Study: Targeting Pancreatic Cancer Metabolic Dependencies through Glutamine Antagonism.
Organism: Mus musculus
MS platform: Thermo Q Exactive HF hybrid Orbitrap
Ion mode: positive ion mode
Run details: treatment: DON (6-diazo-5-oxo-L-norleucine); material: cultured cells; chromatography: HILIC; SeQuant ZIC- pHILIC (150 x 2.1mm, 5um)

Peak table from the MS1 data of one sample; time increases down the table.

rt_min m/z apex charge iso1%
7.71 78.0967 5.5e4 - -
7.71 122.0135 4.9e4 - -
7.71 121.9908 4.9e4 - -
7.71 122.0635 4.6e4 - -
7.71 100.1124 4.2e4 - -
7.71 122.0514 3.8e4 - -
7.71 93.8120 3.6e4 - -
7.71 843.6638 3.1e4 - -
7.73 139.0500 2.3e5 - -
7.73 122.0165 2.0e5 - -
7.73 78.0798 1.5e5 - -
7.73 121.9942 1.5e5 - -
7.73 136.5561 1.4e5 - -
7.73 137.5377 1.3e5 - -
7.73 575.1224 1.1e5 - -
7.73 187.1267 4.3e4 - -
7.73 122.0623 4.2e4 - -
7.73 106.0865 3.8e4 - -
7.73 121.9893 3.7e4 - -
7.75 78.0791 1.7e5 - -
7.75 122.0395 1.6e5 - -
7.75 78.0906 1.6e5 - -
7.75 136.6665 1.2e5 - -
7.75 480.1739 1.2e5 - -
7.75 488.0767 1.2e5 - -
7.75 137.4265 1.1e5 - -
7.75 137.0285 8.8e4 - -
7.75 178.0721 7.7e4 - -
7.75 308.0463 7.4e4 - -
7.75 78.0683 6.4e4 - -
7.75 78.1137 6.1e4 - -
7.75 121.9739 5.3e4 - -
7.75 292.0665 3.6e4 - -
7.75 216.9216 3.1e4 - -
7.75 278.2472 3.0e4 - -
7.77 137.1041 1.3e5 - -
7.77 78.0802 1.2e5 - -
7.77 83.0609 8.2e4 - -
7.77 132.1292 8.1e4 - -
7.77 760.6187 7.6e4 - -
7.77 80.0501 7.4e4 - -
7.77 139.1488 5.7e4 - -
7.77 86.1114 5.5e4 - -
7.77 309.0412 5.1e4 - -
7.77 92.1267 4.3e4 - -
7.77 139.0898 3.6e4 - -
7.77 731.5400 3.6e4 - -
7.77 78.0575 3.0e4 - -
7.80 78.0924 1.7e5 - -
7.80 78.1032 1.5e5 - -
7.80 136.0638 1.4e5 - -
7.80 171.0763 1.2e5 - -
7.80 400.1812 9.9e4 - -
7.80 137.0676 5.8e4 - -
7.80 158.1538 5.6e4 - -
7.80 763.5998 5.4e4 - -
7.80 372.0352 4.6e4 - -
7.80 87.0940 4.5e4 - -
7.80 82.0523 4.2e4 - -
7.80 249.1844 4.1e4 - -
7.80 314.1700 3.9e4 - -
7.82 121.9972 1.9e5 - -
7.82 69.0706 1.8e5 - -
7.82 74.0873 1.3e5 - -
7.82 122.0421 1.1e5 - -
7.82 488.0840 1.1e5 - -
7.82 78.0815 1.1e5 - -
7.82 78.1054 7.7e4 - -
7.82 122.0244 6.5e4 - -
7.82 122.0441 6.3e4 - -
7.82 78.0956 5.8e4 - -
7.82 133.0991 5.7e4 - -
7.82 79.0422 5.6e4 - -
7.82 78.0833 3.8e4 - -
7.82 144.0653 3.7e4 - -
7.82 136.9323 3.6e4 - -
7.82 514.3112 3.3e4 - -
7.82 718.5374 3.3e4 - -
7.84 122.0192 2.1e5 - -
7.84 78.0925 1.4e5 - -
7.84 78.1037 1.2e5 - -
7.84 376.0462 5.4e4 - -
7.84 78.1079 4.8e4 - -
7.84 121.9735 4.6e4 - -
7.84 78.1077 4.5e4 - -
7.84 366.1862 4.0e4 - -
7.84 122.0352 3.3e4 - -
7.84 357.1867 3.3e4 - -
7.84 399.3463 3.3e4 - -
7.84 160.0967 3.1e4 - -
7.86 78.1035 1.4e5 - -
7.86 749.6223 1.1e5 1 26
7.86 78.0925 9.4e4 - -
7.86 78.1149 7.1e4 - -
7.86 78.0695 7.0e4 - -
7.86 103.0504 6.8e4 - -
7.86 407.1984 5.7e4 - -
7.86 133.0987 5.1e4 - -
7.86 129.0658 4.2e4 - -
7.86 122.0489 3.9e4 - -
7.86 115.0755 3.4e4 - -
7.88 127.0727 1.1e5 - -
7.88 132.0740 6.1e4 - -
7.88 257.0741 5.0e4 - -
7.88 758.6030 3.9e4 - -
7.88 141.0658 3.2e4 - -
7.88 319.0533 3.1e4 - -
7.88 773.5868 3.1e4 - -
7.90 212.1497 1.5e5 - -
7.90 122.0204 8.8e4 - -
7.90 212.1257 3.7e4 - -
7.90 318.2994 3.3e4 - -
7.92 122.0411 1.4e5 - -
7.92 78.0808 1.3e5 - -
7.92 211.4246 6.1e4 - -
7.92 212.7682 5.2e4 - -
7.92 250.1018 3.3e4 - -
7.92 336.1797 2.9e4 - -
7.95 648.6279 4.7e4 - -
7.97 211.1550 4.4e4 - -
7.99 212.0397 1.6e5 - -
7.99 417.2442 1.5e5 1 22
7.99 78.0912 1.2e5 - -
7.99 78.1026 9.4e4 - -
7.99 213.0413 8.3e4 - -
7.99 278.6123 3.7e4 - -
7.99 531.4059 3.1e4 - -
8.01 122.0165 1.3e5 - -
8.01 189.0869 3.7e4 - -
8.01 154.0721 3.1e4 - -
8.01 95.0859 2.9e4 - -
8.04 121.9957 1.1e5 - -
8.04 91.0547 3.5e4 - -
8.06 122.0179 1.4e5 - -
8.06 78.1141 3.9e4 - -
8.06 756.5513 3.0e4 - -
8.08 102.0552 1.9e5 - -
8.08 87.0268 1.1e5 - -
8.08 158.0761 7.9e4 - -
8.08 213.0425 6.7e4 - -
8.08 200.0359 6.3e4 - -
8.08 268.1033 4.5e4 - -
8.08 194.0219 4.5e4 - -
8.08 170.0599 3.8e4 - -
8.11 146.0599 1.6e5 - -
8.11 157.0713 1.2e5 - -
8.11 118.0652 9.7e4 - -
8.11 144.0807 7.9e4 - -
8.11 83.0609 7.5e4 - -
8.11 111.0592 7.4e4 - -
8.11 108.0602 6.9e4 - -
8.11 187.0711 6.2e4 - -
8.11 227.0787 6.1e4 - -
8.11 211.9827 6.0e4 - -
8.11 132.0808 5.2e4 - -
8.11 89.0423 4.1e4 - -
8.11 754.5338 3.9e4 - -
8.11 836.6121 3.6e4 - -
8.11 201.0867 3.2e4 - -
8.11 151.0552 3.2e4 - -
8.11 157.0643 3.0e4 - -
8.13 91.0402 2.4e5 - -
8.13 212.1495 1.8e5 1 9
8.13 159.0915 7.3e4 - -
8.13 151.0577 5.7e4 - -
8.13 176.0375 5.6e4 - -
8.13 157.0784 4.9e4 - -
8.13 816.6439 4.8e4 - -
8.13 193.0947 3.5e4 - -
8.16 78.1028 1.1e5 - -
8.16 164.0918 4.9e4 - -
8.16 156.1425 2.9e4 - -
8.18 194.0843 1.5e5 - -
8.18 122.0194 1.2e5 - -
8.18 194.0480 7.9e4 - -
8.18 121.9744 2.9e4 - -
8.20 148.0603 1.6e5 - -
8.20 121.9964 9.5e4 - -
8.20 122.0406 7.5e4 - -
8.20 78.0806 7.2e4 - -
8.20 488.0806 6.8e4 - -
8.20 828.6810 3.8e4 - -
8.20 809.5842 3.7e4 - -
8.20 202.1796 3.6e4 - -
8.20 121.9660 3.4e4 - -
8.22 212.0387 1.7e5 - -
8.22 106.0501 1.2e5 - -
8.22 78.1037 9.0e4 - -
8.22 212.2062 5.7e4 - -
8.22 283.1256 5.0e4 - -
8.22 367.1964 3.1e4 - -
8.22 249.0607 2.9e4 - -
8.24 129.1022 1.5e5 - -
8.24 122.0189 1.1e5 - -
8.24 748.6137 1.1e5 - -
8.24 424.1845 4.0e4 - -
8.24 215.1018 3.9e4 - -
8.26 122.0418 7.0e4 - -
8.26 78.0808 5.8e4 - -
8.26 211.9843 5.5e4 - -
8.26 656.2505 4.2e4 - -
8.26 198.1236 3.5e4 - -
8.29 295.1281 1.1e5 - -
8.29 161.0919 3.4e4 - -
8.29 766.5701 3.0e4 - -
8.29 121.0397 3.0e4 - -
8.31 215.0936 1.8e5 - -
8.31 84.0813 4.7e4 - -
8.33 423.1812 2.3e5 - -
8.33 212.1494 1.3e5 - -
8.33 237.9106 4.4e4 - -
8.35 212.0351 3.3e4 - -
8.37 138.0547 9.0e4 - -
8.37 86.0606 7.9e4 - -
8.37 161.0921 3.4e4 - -
8.39 235.9125 2.2e5 - -
8.39 204.0867 1.1e5 - -
8.39 78.1029 6.6e4 - -
8.39 244.0788 5.2e4 - -
8.39 461.1375 5.0e4 - -
8.39 227.1137 4.7e4 - -
8.39 186.0760 4.5e4 - -
8.39 327.1651 3.8e4 - -
8.39 115.1232 3.6e4 - -
8.41 455.1787 2.3e5 1 20
8.41 447.1587 5.0e4 - -
8.41 252.0484 4.6e4 - -
8.41 282.0476 4.5e4 - -
8.41 160.0602 3.8e4 - -
8.44 477.1606 1.4e5 1 20
8.44 487.1762 1.2e5 1 21
8.44 120.0656 3.5e4 - -
8.46 224.1121 3.9e4 - -
8.48 122.0382 5.4e4 - -
8.50 212.8281 4.1e4 - -
8.50 252.1435 3.6e4 - -
8.52 111.0555 1.3e5 - -
8.52 128.9535 7.7e4 - -
8.52 172.0716 5.0e4 - -
8.52 160.0604 3.1e4 - -
8.55 145.9853 1.4e5 - -
8.55 122.0410 6.4e4 - -
8.55 78.1033 5.9e4 - -
8.55 78.0923 5.2e4 - -
8.57 236.0724 1.9e5 - -
8.57 122.0198 7.6e4 - -
8.57 78.1039 5.0e4 - -
8.57 78.0814 4.6e4 - -
8.57 191.1023 3.4e4 - -
8.59 205.1177 4.0e4 - -
8.59 395.1408 3.9e4 - -
8.61 194.0480 8.2e4 - -
8.61 121.9952 6.5e4 - -
8.63 78.0797 6.1e4 - -
8.63 188.1108 4.4e4 - -
8.63 212.0601 3.1e4 - -
8.65 78.0900 6.5e4 - -
8.68 229.1544 9.8e4 - -
8.68 78.0915 5.6e4 - -
8.68 166.9749 3.5e4 - -
8.70 385.1251 1.1e5 1 16
8.70 212.0336 4.8e4 - -
8.70 120.0809 3.1e4 - -
8.72 122.0181 1.0e5 - -
8.72 121.9958 7.3e4 - -
8.72 325.0872 7.2e4 - -
8.72 78.1021 6.3e4 - -
8.72 153.0407 4.6e4 - -
8.74 190.0124 2.1e5 - -
8.74 153.0536 1.3e5 - -
8.74 198.1236 3.8e4 - -
8.74 424.1849 3.3e4 - -
8.74 363.1433 2.9e4 - -
8.74 195.1230 2.9e4 - -
8.76 122.0151 1.1e5 - -
8.76 121.9934 8.1e4 - -
8.76 78.0901 7.3e4 - -
8.76 78.0786 7.0e4 - -
8.76 236.0808 4.5e4 - -
8.76 405.1982 3.9e4 - -
8.76 342.2012 3.7e4 - -
8.76 217.1065 3.5e4 - -
8.76 143.0814 3.5e4 - -
8.76 120.0656 3.3e4 - -
8.76 160.0966 3.2e4 - -
8.76 348.0691 2.9e4 - -
8.78 122.0377 6.4e4 - -
8.78 147.9836 5.9e4 - -
8.78 211.1537 5.3e4 - -
8.78 257.1234 4.7e4 - -
8.80 408.1223 3.9e4 - -
8.80 279.1583 3.0e4 - -
8.83 213.1225 2.0e5 - -
8.83 170.0923 1.2e5 - -
8.85 217.1179 2.3e5 1 12
8.85 212.0396 1.9e5 - -
8.85 122.0162 8.6e4 - -
8.85 212.2074 6.2e4 - -
8.85 252.1185 4.8e4 - -
8.85 189.0245 3.1e4 - -
8.85 206.0244 2.9e4 - -
8.87 86.0242 2.4e5 - -
8.87 75.0559 2.3e5 - -
8.87 212.1526 9.2e4 - -
8.87 786.1621 8.0e4 1 33
8.87 213.0410 6.1e4 - -
8.87 193.1336 4.8e4 - -
8.87 279.0554 4.4e4 - -
8.87 338.1546 3.9e4 - -
8.87 243.2063 3.1e4 - -
8.90 122.0394 1.0e5 - -
8.90 124.0870 5.7e4 - -
8.90 275.0457 5.1e4 - -
8.90 100.0396 4.1e4 - -
8.90 96.0448 3.4e4 - -
8.92 288.2021 1.3e5 - -
8.92 127.0502 7.9e4 - -
8.92 488.0763 6.5e4 - -
8.92 212.8262 5.3e4 - -
8.92 339.0650 4.9e4 - -
8.92 240.1084 3.6e4 - -
8.92 96.0811 3.4e4 - -
8.92 188.0541 3.3e4 - -
8.92 121.9662 3.0e4 - -
8.92 258.0708 3.0e4 - -
8.94 212.1508 1.8e5 - -
8.94 78.0783 9.0e4 - -
8.94 274.0509 7.4e4 - -
8.94 118.1101 7.3e4 - -
8.94 260.1961 4.9e4 - -
8.94 124.0757 4.4e4 - -
8.94 746.5669 3.9e4 1 62
8.96 78.0897 9.7e4 - -
8.96 122.0145 9.5e4 - -
8.96 78.1011 9.4e4 - -
8.96 118.1094 7.0e4 - -
8.96 211.9831 6.7e4 - -
8.96 124.1251 4.2e4 - -
8.96 72.0924 4.1e4 - -
8.96 162.0500 3.7e4 - -
8.96 679.2477 2.9e4 - -
8.99 212.0378 1.5e5 - -
8.99 211.3650 6.5e4 - -
8.99 212.8287 5.6e4 - -
8.99 126.1044 3.1e4 - -
8.99 114.0551 2.9e4 - -
8.99 121.9996 2.9e4 - -
8.99 835.6636 2.9e4 - -
9.01 270.1441 1.5e5 - -
9.01 122.0163 1.5e5 - -
9.01 122.0365 1.3e5 - -
9.01 78.1014 1.1e5 - -
9.01 748.6163 9.4e4 - -
9.01 540.1644 5.1e4 - -
9.01 100.0946 4.6e4 - -
9.01 292.1256 3.3e4 - -
9.03 78.0786 1.3e5 - -
9.03 76.0885 1.2e5 - -
9.03 209.1392 8.6e4 - -
9.03 257.1851 7.7e4 - -
9.03 119.0833 4.8e4 - -
9.03 190.1074 4.8e4 - -
9.03 121.9716 3.9e4 - -
9.03 578.2725 3.3e4 - -
9.05 209.1381 7.1e4 - -
9.05 417.2693 3.7e4 - -
9.08 116.0932 2.4e5 - -
9.08 117.0676 1.4e5 - -
9.08 78.0904 1.3e5 - -
9.08 488.0675 8.9e4 - -
9.08 495.1847 5.6e4 - -
9.08 817.6470 3.7e4 - -
9.08 117.1022 3.3e4 - -
9.10 517.1666 2.4e5 1 23
9.10 212.1492 1.1e5 - -
9.10 78.0908 1.1e5 - -
9.10 135.0300 8.3e4 - -
9.10 78.0675 6.2e4 - -
9.10 350.1543 4.4e4 - -
9.10 78.1120 4.4e4 - -
9.12 116.0469 1.6e5 - -
9.12 78.0790 1.1e5 - -
9.15 589.1704 2.2e5 1 20
9.15 78.1019 1.6e5 - -
9.15 122.0381 1.5e5 - -
9.15 78.0748 4.3e4 - -
9.15 118.0655 3.5e4 - -
9.15 488.2468 3.4e4 - -
9.17 116.1156 2.3e5 - -
9.17 78.0909 1.6e5 - -
9.17 116.0545 1.2e5 - -
9.17 122.0236 1.1e5 - -
9.17 116.3663 8.9e4 - -
9.17 78.1058 7.8e4 - -
9.17 115.9812 5.5e4 - -
9.17 78.0739 4.7e4 - -
9.17 216.9196 4.0e4 - -
9.17 122.0986 3.7e4 - -
9.17 399.1609 3.5e4 - -
9.17 539.1488 3.4e4 - -
